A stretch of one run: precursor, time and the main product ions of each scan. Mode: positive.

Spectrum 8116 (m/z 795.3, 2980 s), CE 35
- very strong: 763.3
- strong: 633.3, 672.3
- medium: 601.3, 640.3, 673.3, 674.3
- weak: 511.3, 632.2, 641.4

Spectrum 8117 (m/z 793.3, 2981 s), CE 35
- very strong: 672.4
- strong: 510.3, 631.3, 640.3
- medium: 369.2, 670.2, 761.3
- weak: 599.3, 775.2

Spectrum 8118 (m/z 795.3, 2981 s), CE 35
- very strong: 763.3, 764.4
- strong: 633.2, 634.3
- medium: 601.3, 602.3, 641.3, 672.3, 673.3
- weak: 674.4

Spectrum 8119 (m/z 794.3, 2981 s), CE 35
- very strong: 672.3, 673.3
- strong: 510.2, 631.2, 632.3
- medium: 369.2, 511.3, 640.4, 641.4, 761.3

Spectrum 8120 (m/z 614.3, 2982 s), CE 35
- very strong: 267.3, 529.3, 567.5, 569.7, 571.3, 579.2, 595.6
- strong: 451.0, 540.9, 568.2

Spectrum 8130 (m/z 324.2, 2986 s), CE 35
- very strong: 268.1
- weak: 212.0

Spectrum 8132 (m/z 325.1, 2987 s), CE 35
- very strong: 268.2
- medium: 269.2
- weak: 212.1, 271.0, 289.0, 307.2

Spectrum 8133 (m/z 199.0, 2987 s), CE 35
- very strong: 68.9, 80.9, 82.9, 92.9, 94.8, 96.9, 106.9, 120.9, 157.9, 181.0

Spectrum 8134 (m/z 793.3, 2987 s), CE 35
- very strong: 672.4
- strong: 510.3, 631.3, 640.3
- medium: 369.2, 761.4, 775.4
- weak: 478.2, 587.2, 638.6

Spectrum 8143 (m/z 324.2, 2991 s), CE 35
- very strong: 268.1
- weak: 212.1

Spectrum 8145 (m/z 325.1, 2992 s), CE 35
- very strong: 268.1
- medium: 269.2, 289.0
- weak: 212.1, 307.2

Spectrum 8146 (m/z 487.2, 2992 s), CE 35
- very strong: 412.2, 457.2
- medium: 394.1, 413.2, 425.3, 427.2, 439.3, 455.1, 469.2, 472.2

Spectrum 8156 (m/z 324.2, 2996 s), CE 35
- very strong: 268.1
- weak: 212.1

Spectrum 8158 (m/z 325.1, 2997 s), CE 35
- very strong: 268.1
- medium: 269.2
- weak: 212.1, 288.9, 307.1

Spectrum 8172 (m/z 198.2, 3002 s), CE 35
- very strong: 68.9, 80.9, 83.0, 92.9, 97.0, 106.9, 110.9
- strong: 95.0, 120.9, 180.1

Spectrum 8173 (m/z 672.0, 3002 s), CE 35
- very strong: 648.5, 653.5
- strong: 237.4, 438.2, 482.1, 491.4, 635.2, 636.2
- medium: 397.5, 654.2

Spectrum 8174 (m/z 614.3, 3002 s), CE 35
- very strong: 473.6, 596.1
- strong: 306.8, 474.6, 488.0, 509.7, 582.3
- medium: 329.9, 433.6, 440.6

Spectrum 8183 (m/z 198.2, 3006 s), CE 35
- very strong: 82.8, 94.9, 96.9
- strong: 81.0, 92.9, 100.0, 106.9, 111.0, 120.9, 180.1

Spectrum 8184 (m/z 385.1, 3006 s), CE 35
- very strong: 295.0, 325.1, 349.1, 367.2
- strong: 277.0, 366.5
- medium: 259.0, 265.2, 276.4, 307.0

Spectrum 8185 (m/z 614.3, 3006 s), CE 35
- very strong: 306.8, 491.9, 556.7, 578.4, 582.3, 596.8
- strong: 270.3, 471.7, 560.3, 596.1

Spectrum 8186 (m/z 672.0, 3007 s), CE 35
- very strong: 428.4, 565.6, 567.7, 590.2, 605.1, 611.0
- strong: 333.1, 521.2, 575.1, 654.4

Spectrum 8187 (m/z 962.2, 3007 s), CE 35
- very strong: 763.8, 916.5, 943.5
- strong: 601.3, 627.4, 701.4, 783.6, 917.5
- medium: 799.4

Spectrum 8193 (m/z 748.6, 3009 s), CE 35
- very strong: 590.9, 645.3, 656.9, 685.5, 703.6, 712.4, 730.2
- strong: 595.4, 667.0, 681.4

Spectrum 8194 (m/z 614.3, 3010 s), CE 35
- very strong: 333.6, 554.3, 560.4, 561.1, 566.0, 568.5, 578.8, 589.5, 595.9, 596.6

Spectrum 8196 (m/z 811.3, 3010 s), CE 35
- very strong: 617.3, 649.1, 779.4
- strong: 658.3, 793.3
- medium: 475.2, 496.2, 631.3, 648.4, 761.4

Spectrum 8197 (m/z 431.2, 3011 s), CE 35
- very strong: 234.1
- strong: 383.2, 413.2
- medium: 219.0, 235.0, 268.9, 399.5, 400.4, 401.3, 412.4

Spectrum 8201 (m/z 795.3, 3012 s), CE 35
- very strong: 763.2
- strong: 601.3, 672.3
- medium: 633.4, 640.4
- weak: 459.9, 460.5

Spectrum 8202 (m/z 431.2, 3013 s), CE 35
- very strong: 234.1
- strong: 235.1, 383.2, 401.3
- medium: 219.0, 357.2, 412.4, 413.3, 421.8, 422.9

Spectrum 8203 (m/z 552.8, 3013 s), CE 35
- very strong: 535.1
- strong: 315.7, 351.2, 434.1, 491.3, 507.2, 524.9
- medium: 462.0, 493.2, 533.8

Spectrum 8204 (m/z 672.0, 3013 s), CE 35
- very strong: 625.6, 640.4
- strong: 224.9, 558.6, 581.6, 653.0, 654.3
- medium: 315.6, 337.3, 592.4

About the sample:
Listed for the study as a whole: Daucus carota, Capsicum annuum, Malus pumila, Brassica oleracea var. italica
Instrument: LTQ-FT (Thermo Fisher Scientific)
Run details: tissue: flesh of fruit; isolate: KDRI2022_SE62_KP007; organism: Vitis sp.
Study: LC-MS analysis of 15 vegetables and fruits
